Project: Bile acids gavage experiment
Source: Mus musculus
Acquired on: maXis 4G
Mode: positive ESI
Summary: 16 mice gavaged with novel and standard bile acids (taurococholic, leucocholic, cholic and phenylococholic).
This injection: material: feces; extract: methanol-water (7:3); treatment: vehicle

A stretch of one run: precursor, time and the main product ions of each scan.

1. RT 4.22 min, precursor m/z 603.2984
Strong [>25%]: 206.1152, 277.1897, 440.2525, 458.2654 | Weak [<25%]: 107.0510, 120.0803, 234.1109, 235.1214, 236.0881, 236.1222, 295.1675, 313.1787, 441.2437, 459.2683

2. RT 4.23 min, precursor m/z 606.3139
Strong [>25%]: 206.1163, 277.1899, 440.2519, 458.2625 | Weak [<25%]: 207.1179, 234.1115, 236.1254, 278.1899, 441.2423, 442.2627, 459.2650

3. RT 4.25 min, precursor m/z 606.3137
Strong [>25%]: 206.1165, 277.1892, 440.2518, 458.2629 | Weak [<25%]: 107.0476, 207.1209, 222.1122, 236.1256, 278.1920, 293.1842, 441.2504, 442.2668, 459.2632, 606.3111

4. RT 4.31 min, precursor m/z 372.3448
Strong [>25%]: 372.3456 | Weak [<25%]: 105.0738, 110.0690, 112.0765, 119.0508, 123.0805, 145.0983, 147.1157, 170.0562, 202.2151, 208.0959, 216.1912, 229.1246, 247.1638

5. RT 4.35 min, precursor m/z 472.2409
Strong [>25%]: 180.1011 | Weak [<25%]: 168.0639, 181.1048, 303.1685, 347.1591, 348.1625

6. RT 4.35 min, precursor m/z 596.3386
Strong [>25%]: 344.1654, 345.1771, 346.1799, 468.2443, 469.2496, 470.2595, 593.3281, 594.3346 | Weak [<25%]: 166.0860, 227.1146, 322.1892, 343.1579, 350.1829, 471.2617

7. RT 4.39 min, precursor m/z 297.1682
Strong [>25%]: 124.0770, 285.1569 | Weak [<25%]: 107.0837, 125.0837, 126.0872, 136.0742, 164.0701, 165.0725, 180.1040, 211.1204, 212.1296, 225.1351, 271.1427, 283.1399

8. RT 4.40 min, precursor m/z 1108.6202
Strong [>25%]: 591.3150, 593.3293, 594.3342 | Weak [<25%]: 592.3165, 595.3370

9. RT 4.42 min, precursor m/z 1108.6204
Strong [>25%]: 591.3204, 593.3318, 594.3341, 595.3477 | Weak [<25%]: 175.0843, 175.1142, 421.2440, 577.2722, 590.3215, 591.2669, 592.3289, 595.2579, 596.3471, 854.4245

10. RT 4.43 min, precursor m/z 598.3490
Strong [>25%]: 345.1776, 346.1817, 470.2608, 471.2652, 595.3458, 596.3487 | Weak [<25%]: 166.0860, 344.1678, 472.2660

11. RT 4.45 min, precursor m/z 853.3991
Strong [>25%]: 323.0908, 439.1835, 587.2327, 617.2449, 618.2488 | Weak [<25%]: 293.1507, 298.1089, 422.1642, 493.1978, 523.2858, 559.2457, 589.2458, 619.2458, 808.0021

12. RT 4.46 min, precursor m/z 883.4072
Strong [>25%]: 323.0900, 617.2507, 618.2547 | Weak [<25%]: 250.1408, 315.1381, 324.0963, 422.1558, 439.1826, 440.1907, 493.1922, 589.2516, 590.2549, 619.2535, 883.4115

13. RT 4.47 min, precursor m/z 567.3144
Strong [>25%]: 311.1739, 567.3133 | Weak [<25%]: 86.0963, 116.0730, 120.0867, 136.0743, 137.0617, 149.1295, 216.1344, 225.1586, 234.1427, 244.1292, 259.1652, 312.1738

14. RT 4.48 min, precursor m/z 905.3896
Strong [>25%]: 905.3899 | Weak [<25%]: 167.0699, 177.0539, 244.1229, 295.2264, 309.2119, 329.1751, 417.1493, 484.2469, 547.3147, 591.2555, 902.4478, 903.3371, 903.3806

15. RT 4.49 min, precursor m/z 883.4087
Strong [>25%]: 323.0886, 439.1878, 617.2495, 618.2492 | Weak [<25%]: 137.0598, 250.1452, 267.1725, 315.1276, 422.1495, 437.1622, 493.2123, 589.2575, 619.2512, 883.4034

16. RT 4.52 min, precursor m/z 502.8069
Strong [>25%]: 175.1177, 187.1440, 215.1379 | Weak [<25%]: 142.1213, 177.1113, 199.1830, 216.1416, 237.1196, 243.1303, 245.1603, 273.1592, 277.1145, 449.2984, 457.2621

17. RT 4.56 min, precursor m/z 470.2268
Strong [>25%]: 345.1432 | Weak [<25%]: 109.1066, 125.0977, 156.0766, 157.1028, 164.0666, 175.1111, 189.1538, 225.1562, 228.0451, 259.1038, 261.1218, 271.2025, 346.1463

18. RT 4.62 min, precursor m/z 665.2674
Strong [>25%]: 86.0991, 116.0712, 229.1515, 259.1642, 294.0962, 322.0920, 435.1729 | Weak [<25%]: 178.0566, 260.1642, 263.1407, 276.0823, 295.1024, 323.0918, 408.1880

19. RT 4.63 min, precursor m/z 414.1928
Strong [>25%]: 151.0748 | Weak [<25%]: 95.0868, 102.0951, 109.0687, 119.0908, 126.0228, 136.0740, 145.1005, 173.1299, 185.1332, 191.1043, 264.1288, 271.1727, 290.0997

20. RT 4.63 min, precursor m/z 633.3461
Strong [>25%]: 264.1225, 377.2062 | Weak [<25%]: 180.1062, 227.0969, 229.1511, 231.1174, 263.1450, 265.1228, 315.1684, 329.1490, 378.2131, 405.1958, 406.2010, 631.3403

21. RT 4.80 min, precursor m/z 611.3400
Strong [>25%]: 180.1008 | Weak [<25%]: 120.0768, 159.0733, 164.0679, 177.0523, 181.1045, 182.0845, 190.1243, 198.1236, 219.1354, 303.1684, 305.1864, 359.1292, 465.2259

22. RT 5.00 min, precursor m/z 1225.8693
Strong [>25%]: 373.2708, 391.2818, 817.5778, 818.5826 | Weak [<25%]: 355.2610, 374.2753, 392.2851, 409.2925, 819.5862

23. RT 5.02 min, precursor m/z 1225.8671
Strong [>25%]: 355.2631, 373.2719, 391.2824 | Weak [<25%]: 356.2628, 374.2766, 375.2779, 392.2829, 409.2903, 817.5817, 818.5875

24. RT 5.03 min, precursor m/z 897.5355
Strong [>25%]: 355.2605, 373.2717 | Weak [<25%]: 181.1194, 337.2520, 356.2614, 371.2557, 374.2795, 375.2275, 389.2568, 391.2852, 431.2729, 490.2869, 512.2683, 513.2679

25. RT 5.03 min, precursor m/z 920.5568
Strong [>25%]: 413.2607, 512.2721, 513.2762 | Weak [<25%]: 303.1658, 309.1572, 355.2572, 379.2917, 411.2425, 431.2722, 432.2823, 472.2431, 511.2452, 512.1874, 514.2772

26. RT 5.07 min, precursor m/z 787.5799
Strong [>25%]: 361.2833, 379.2943 | Weak [<25%]: 344.2591, 362.2862, 380.2959

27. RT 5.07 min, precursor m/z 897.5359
Strong [>25%]: 355.2614, 373.2732, 379.2932 | Weak [<25%]: 177.0549, 263.1385, 337.2519, 356.2631, 361.2808, 372.2562, 374.2748, 389.2716, 473.2982, 489.3160, 491.3036

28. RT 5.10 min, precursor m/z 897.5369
Strong [>25%]: 355.2625, 373.2755, 491.3087, 492.3115 | Weak [<25%]: 177.0569, 209.0797, 213.1635, 310.2132, 356.2651, 374.2760, 379.2915, 380.2934, 473.2945, 513.3015

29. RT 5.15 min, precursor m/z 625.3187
Strong [>25%]: 622.0275, 623.0299 | Weak [<25%]: 168.0005, 177.0561, 187.1501, 217.1409, 256.0947, 257.0981, 369.1796, 393.9673, 475.9874, 477.9823, 540.0065, 558.0098

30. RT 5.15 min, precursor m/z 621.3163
Strong [>25%]: 124.0395, 477.9860, 540.0032, 558.0097 | Weak [<25%]: 149.0605, 199.1468, 353.9518, 413.9781, 415.9711, 455.9919, 475.9939, 541.0100, 619.3757, 621.3231

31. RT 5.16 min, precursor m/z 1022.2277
Strong [>25%]: 373.2716, 391.2824, 392.2856, 817.5811, 818.5845 | Weak [<25%]: 355.2615, 374.2745, 393.2883, 819.5891

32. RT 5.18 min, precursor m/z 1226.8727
Strong [>25%]: 373.2719, 391.2811, 817.5803, 818.5823 | Weak [<25%]: 374.2758, 392.2853, 799.5686, 819.5853

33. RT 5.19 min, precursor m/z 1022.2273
Strong [>25%]: 373.2710, 391.2815, 392.2856, 817.5792, 818.5830 | Weak [<25%]: 355.2610, 374.2741, 393.2853, 819.5888

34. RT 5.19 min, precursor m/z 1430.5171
Strong [>25%]: 817.5804, 818.5843 | Weak [<25%]: 391.2845, 819.5895, 820.5855

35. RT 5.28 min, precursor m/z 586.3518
Strong [>25%]: 355.2628 | Weak [<25%]: 123.0896, 132.0795, 133.1024, 216.0992, 221.1523, 251.1348, 273.1894, 329.1787, 331.1783, 339.1597, 355.2159, 356.2625, 357.1794

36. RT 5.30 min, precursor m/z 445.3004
Strong [>25%]: 445.3015 | Weak [<25%]: 86.0926, 109.1022, 143.0848, 146.1034, 153.0997, 156.0907, 159.1165, 175.1110, 175.1453, 181.0916, 213.1528, 216.1075, 427.2370

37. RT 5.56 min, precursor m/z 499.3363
Strong [>25%]: 499.3375 | Weak [<25%]: 103.0565, 123.0464, 145.0972, 161.0983, 177.0565, 190.0505, 209.1122, 333.2432, 351.2378, 413.2672, 414.2621, 497.2789, 497.3177

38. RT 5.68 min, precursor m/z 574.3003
Strong [>25%]: 123.0452, 333.2385, 334.2430, 494.3432, 495.3430 | Weak [<25%]: 85.0323, 111.0498, 124.0469, 133.0999, 137.0577, 138.0662, 144.1009, 435.2760, 496.3497

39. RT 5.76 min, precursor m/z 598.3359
Strong [>25%]: 162.0548, 180.1018, 190.0484, 208.0595 | Weak [<25%]: 146.0595, 163.0596, 181.1042, 209.0620, 303.1672, 355.2652

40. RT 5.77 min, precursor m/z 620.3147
Strong [>25%]: 230.0403, 540.0017, 620.3185 | Weak [<25%]: 231.0437, 313.1494, 315.1692, 325.1475, 331.9545, 393.9756, 415.9674, 455.9972, 477.9843, 541.0029, 558.0160

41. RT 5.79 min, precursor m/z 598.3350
Strong [>25%]: 162.0552, 190.0511, 208.0605 | Weak [<25%]: 163.0555, 180.1031, 181.1084, 191.0564, 209.0615, 337.2540, 355.2591

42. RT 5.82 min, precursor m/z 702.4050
Strong [>25%]: 184.0714, 333.1806 | Weak [<25%]: 149.1315, 176.0935, 185.0773, 229.1549, 279.2310, 287.1736, 334.1839, 337.2219, 402.2346, 415.2803, 474.2596, 587.3377

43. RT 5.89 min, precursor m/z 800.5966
Strong [>25%]: 373.2718, 391.2825, 392.2846, 413.2638 | Weak [<25%]: 309.2570, 355.2620, 356.2644, 374.2745, 393.2904, 414.2671

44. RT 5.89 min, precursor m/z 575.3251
Strong [>25%]: 271.1798, 299.1718, 319.1791 | Weak [<25%]: 124.1122, 158.0951, 172.1172, 193.1216, 206.0954, 229.1563, 272.1817, 300.1770, 320.1857, 347.1775, 412.2601

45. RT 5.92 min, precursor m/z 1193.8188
Strong [>25%]: 413.2616, 803.5358, 804.5387 | Weak [<25%]: 120.0819, 413.0486, 414.2682, 431.2683, 699.8799, 722.3176, 723.4255, 802.3528, 805.5414, 906.5037, 1043.5696

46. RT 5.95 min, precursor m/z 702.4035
Strong [>25%]: 184.0733, 333.1784 | Weak [<25%]: 116.0717, 185.0747, 229.1545, 287.1689, 288.1789, 334.1825, 446.2542, 474.2585, 587.3459

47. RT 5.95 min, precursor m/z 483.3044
Strong [>25%]: 228.0463, 229.0524, 483.3044 | Weak [<25%]: 149.0967, 203.0511, 208.0641, 209.1137, 256.0464, 274.0499, 289.1552, 301.1537, 333.2383, 341.1261, 435.2475

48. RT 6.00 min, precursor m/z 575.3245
Strong [>25%]: 271.1791, 299.1736 | Weak [<25%]: 116.0702, 124.1135, 158.0963, 172.1140, 206.0986, 229.1523, 272.1812, 300.1739, 319.1838, 412.2595

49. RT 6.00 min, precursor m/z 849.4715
Strong [>25%]: 229.1514, 315.1651, 480.2492, 481.2479, 734.4039 | Weak [<25%]: 287.1740, 384.2259, 411.2326, 412.2231, 436.2221, 438.2368, 456.2525, 541.3387, 621.3264

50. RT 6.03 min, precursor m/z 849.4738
Strong [>25%]: 437.1920 | Weak [<25%]: 119.0864, 281.1383, 415.2100, 416.2145, 438.1947, 480.2495

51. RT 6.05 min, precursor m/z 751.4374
Strong [>25%]: 437.1936, 438.1961 | Weak [<25%]: 287.1748, 315.1681, 439.1932

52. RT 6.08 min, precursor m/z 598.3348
Strong [>25%]: 162.0546, 190.0488, 208.0587, 355.2592 | Weak [<25%]: 146.0584, 163.0579, 191.0522, 192.0640, 209.0626, 245.1515, 356.2630

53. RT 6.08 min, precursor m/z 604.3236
Strong [>25%]: 214.0469 | Weak [<25%]: 177.0584, 215.0510, 299.2546, 413.2686, 604.3295

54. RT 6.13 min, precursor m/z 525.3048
Strong [>25%]: 184.0745, 269.1624 | Weak [<25%]: 116.0717, 135.1198, 136.0801, 151.0738, 179.0700, 185.0800, 205.1598, 270.1683, 297.1512, 298.1656, 322.2679, 339.2664

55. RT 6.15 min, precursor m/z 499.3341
Strong [>25%]: 499.3351 | Weak [<25%]: 121.1017, 123.1164, 149.0966, 149.1343, 187.1462, 227.1577, 315.1572, 315.2330, 369.2722, 399.2487, 496.3482, 497.3188, 497.3777

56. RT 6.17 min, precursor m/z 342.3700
Strong [>25%]: 186.2221, 202.2152, 342.3703 | Weak [<25%]: 107.0503, 163.0378, 184.2057, 185.2087, 186.1903, 187.2233, 200.2012, 203.2175

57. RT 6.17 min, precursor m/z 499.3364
Strong [>25%]: 499.3391 | Weak [<25%]: 88.1146, 121.1047, 133.0960, 165.0866, 171.0715, 177.0523, 177.0927, 215.1869, 241.1236, 400.2492, 480.3173, 497.3110, 497.3390

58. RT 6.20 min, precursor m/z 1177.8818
Strong [>25%]: 357.2767, 375.2874, 785.5920, 786.5956 | Weak [<25%]: 358.2804, 376.2909, 393.2982, 767.5816, 768.5850, 787.5981

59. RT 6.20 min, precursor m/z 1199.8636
Strong [>25%]: 415.2796, 416.2830, 807.5731, 808.5771 | Weak [<25%]: 433.2902, 434.2929, 809.5802

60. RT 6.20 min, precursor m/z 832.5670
Strong [>25%]: 299.2568, 422.2648, 440.2758 | Weak [<25%]: 216.0639, 268.2611, 300.2598, 379.2192, 423.2693, 438.3548, 441.2776, 442.2867

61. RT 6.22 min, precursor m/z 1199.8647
Strong [>25%]: 415.2797, 807.5730, 808.5766 | Weak [<25%]: 416.2835, 433.2901, 809.5786

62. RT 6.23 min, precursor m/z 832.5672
Strong [>25%]: 299.2560, 440.2764 | Weak [<25%]: 216.0619, 300.2601, 379.2242, 422.2646, 437.1927, 438.3570, 441.2763

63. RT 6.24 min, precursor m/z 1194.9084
Strong [>25%]: 410.3247, 415.2796, 807.5721 | Weak [<25%]: 357.2773, 375.2884, 411.3288, 416.2861, 433.2927, 785.5896, 786.5975, 808.5772

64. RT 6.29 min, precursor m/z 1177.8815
Strong [>25%]: 357.2770, 358.2829, 375.2886, 785.5928 | Weak [<25%]: 339.2653, 359.2859, 373.2717, 376.2937, 393.2610, 767.5714, 783.5772, 784.5898, 786.5928, 787.6040

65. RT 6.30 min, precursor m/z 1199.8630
Strong [>25%]: 413.2633, 415.2790, 433.2977, 807.5777, 808.5803 | Weak [<25%]: 414.2690, 416.2890, 417.2914, 520.3383, 542.3170, 805.5577, 808.5148, 809.5947, 829.5521

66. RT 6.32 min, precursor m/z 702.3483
Strong [>25%]: 184.0727, 702.3462 | Weak [<25%]: 185.0753, 335.1302

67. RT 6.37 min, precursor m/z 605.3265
Strong [>25%]: 214.0467, 413.2618 | Weak [<25%]: 215.0497, 414.2684, 605.3285

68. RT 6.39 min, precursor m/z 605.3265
Strong [>25%]: 214.0468, 413.2650 | Weak [<25%]: 215.0495, 414.2644, 431.2747, 605.3275

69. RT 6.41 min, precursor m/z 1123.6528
Strong [>25%]: 542.3181, 543.3216 | Weak [<25%]: 520.3377, 544.3324

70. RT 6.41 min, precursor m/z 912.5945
Strong [>25%]: 520.3383, 542.3195, 543.3209 | Weak [<25%]: 104.1070, 184.0760, 483.2399, 521.3343, 544.3240

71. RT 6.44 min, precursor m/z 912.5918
Strong [>25%]: 104.1078, 542.3210, 543.3267 | Weak [<25%]: 137.0541, 145.0972, 184.0766, 379.2874, 471.2605, 483.2611, 499.2332, 520.3353, 521.3432, 527.1970, 543.3847

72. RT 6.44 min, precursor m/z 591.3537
Strong [>25%]: 188.1438, 222.1283, 335.2090, 363.2011 | Weak [<25%]: 116.0715, 126.0217, 159.1182, 214.0408, 223.1328, 229.1554, 335.1595, 336.2129, 364.2128, 476.2886

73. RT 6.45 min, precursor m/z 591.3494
Strong [>25%]: 188.1422, 222.1260, 335.2097, 363.2051 | Weak [<25%]: 116.0721, 130.0682, 149.1317, 189.1481, 214.0441, 223.1289, 229.1508, 336.2141, 337.2078, 364.2169

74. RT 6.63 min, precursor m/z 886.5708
Strong [>25%]: 104.1054, 496.3407, 518.3218, 519.3234 | Weak [<25%]: 91.0572, 105.1151, 117.0739, 184.0679, 186.0705, 413.2187, 459.2455, 481.2876, 497.3578, 835.5366

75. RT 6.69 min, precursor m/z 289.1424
Strong [>25%]: 218.0561, 233.0792 | Weak [<25%]: 75.9436, 79.0524, 131.0066, 131.0843, 135.0826, 163.0658, 164.0907, 205.0819, 209.0791, 217.0486, 219.0590, 234.0819

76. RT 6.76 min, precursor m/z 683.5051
Strong [>25%]: 683.5051 | Weak [<25%]: 104.1055, 262.1102, 279.2314, 280.2313, 281.2322, 301.1544, 305.2194, 331.2245, 351.2427, 352.2481, 485.2612, 544.3375, 645.3956

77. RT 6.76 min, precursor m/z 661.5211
Strong [>25%]: 279.2309, 297.2400 | Weak [<25%]: 95.0879, 109.1029, 123.1170, 137.1337, 161.1295, 243.2044, 261.2208, 262.2247, 280.2336, 298.2414, 329.2675

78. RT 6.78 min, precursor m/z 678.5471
Strong [>25%]: 279.2297, 297.2418 | Weak [<25%]: 109.1007, 123.1148, 133.0962, 137.1350, 184.0739, 209.1504, 243.2123, 261.2192, 262.2280, 280.2368, 298.2487, 329.2625

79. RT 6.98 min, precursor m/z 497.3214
Strong [>25%]: 497.3271 | Weak [<25%]: 119.0870, 145.1085, 165.1606, 184.0744, 185.1175, 197.1252, 198.9743, 209.1142, 215.1871, 227.1567, 317.2152, 381.3600, 482.3374

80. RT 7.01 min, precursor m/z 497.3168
Strong [>25%]: 497.3229 | Weak [<25%]: 140.0703, 144.0961, 161.1339, 181.0822, 184.0705, 198.9797, 201.1777, 227.1411, 291.2297, 313.2722, 335.1841, 407.1932, 456.2790

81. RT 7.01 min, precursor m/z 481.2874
Strong [>25%]: 187.0356, 308.2937, 317.2473, 481.2940 | Weak [<25%]: 95.0856, 161.0980, 175.1084, 184.0713, 224.0938, 318.2491, 319.2463, 462.3029, 479.2943, 479.3171

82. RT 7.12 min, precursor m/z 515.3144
Strong [>25%]: 515.3150 | Weak [<25%]: 109.0686, 111.0408, 126.0248, 130.0790, 133.1031, 164.0317, 176.9896, 177.0313, 177.0510, 208.0845, 255.2304, 312.2849, 513.3376

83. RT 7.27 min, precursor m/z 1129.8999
Strong [>25%]: 359.2926, 360.2956 | Weak [<25%]: 341.2810, 735.5792, 753.6010

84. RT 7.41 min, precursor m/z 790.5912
Strong [>25%]: 467.3116, 468.3136 | Weak [<25%]: 184.0724, 465.2985, 466.3018

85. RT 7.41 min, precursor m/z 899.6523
Strong [>25%]: 455.3312, 456.3349 | Weak [<25%]: 457.3354, 466.3098, 467.3059, 468.3206

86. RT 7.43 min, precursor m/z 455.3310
Strong [>25%]: 115.0376, 455.3309 | Weak [<25%]: 105.0712, 135.0028, 137.1315, 155.0051, 160.9823, 169.0253, 172.0841, 174.1078, 175.1447, 195.1204, 267.1330, 363.2825

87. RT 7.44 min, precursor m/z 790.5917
Strong [>25%]: 184.0719, 467.3099, 468.3123 | Weak [<25%]: 465.2951, 466.3032, 469.3169

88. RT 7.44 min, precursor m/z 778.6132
Strong [>25%]: 184.0725, 455.3309 | Weak [<25%]: 185.0771, 345.2342, 347.2862, 456.3308, 457.3298

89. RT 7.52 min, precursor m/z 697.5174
Strong [>25%]: 697.5168 | Weak [<25%]: 177.0518, 184.0769, 305.2407, 337.1587, 345.2322, 346.2431, 346.2654, 372.2269, 375.2519, 414.2764, 463.2228, 694.4390, 695.4917

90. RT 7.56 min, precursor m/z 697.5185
Strong [>25%]: 697.5212 | Weak [<25%]: 280.2302

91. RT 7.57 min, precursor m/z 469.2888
Strong [>25%]: 98.9841, 155.0115 | Weak [<25%]: 122.1063, 140.0699, 156.0124, 165.0618, 173.0189, 177.1620, 179.1061, 183.0384, 204.1395, 235.1322, 439.1896, 467.3356
